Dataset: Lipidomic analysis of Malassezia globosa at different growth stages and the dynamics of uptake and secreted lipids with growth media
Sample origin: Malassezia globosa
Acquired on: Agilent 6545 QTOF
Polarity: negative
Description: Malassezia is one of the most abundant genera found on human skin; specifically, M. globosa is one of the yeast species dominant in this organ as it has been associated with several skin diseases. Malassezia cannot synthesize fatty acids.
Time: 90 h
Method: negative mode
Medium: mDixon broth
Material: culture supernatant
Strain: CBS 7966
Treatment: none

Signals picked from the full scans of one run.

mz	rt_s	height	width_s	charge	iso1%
451.294	590	1.2e3	18	-	-
593.479	591	1.0e3	4	-	-
115.921	591	1.7e3	5	-	-
159.021	591	1.0e3	9	-	-
248.024	593	1.9e3	6	-	-
176.020	593	1.1e3	7	-	-
173.010	594	1.1e3	9	-	-
982.990	594	2.9e3	53	1	25
245.029	595	1.2e3	14	-	-
754.526	595	1.2e3	3	-	-
170.833	597	2.3e3	4	-	-
156.014	597	1.3e3	13	-	-
128.998	598	1.4e3	3	-	-
103.002	598	1.7e3	2	-	-
174.828	598	1.2e3	6	-	-
235.023	600	1.1e3	4	-	-
485.316	600	1.0e3	19	-	-
175.021	605	2.0e3	14	-	-
714.561	605	1.9e3	5	1	27
109.041	606	1.2e3	5	-	-
139.007	606	1.3e3	5	-	-
177.001	606	9.9e2	7	-	-
161.004	608	1.2e3	2	-	-
489.316	608	1.4e3	7	-	-
383.354	612	2.3e3	4	-	-
116.025	612	1.3e3	3	-	-
293.180	612	1.2e3	3	-	-
132.013	612	1.8e3	3	-	-
255.233	613	1.3e3	2	-	-
125.899	614	1.6e3	4	-	-
132.923	615	1.7e3	2	-	-
174.024	616	1.4e3	6	-	-
247.022	616	1.7e3	3	-	-
221.024	616	1.1e3	12	-	-
161.004	617	1.3e3	2	-	-
451.293	617	1.0e3	8	-	-
231.013	618	1.2e3	14	-	-
107.025	618	1.2e3	6	-	-
485.317	618	1.3e3	7	-	-
136.862	618	1.2e3	7	-	-
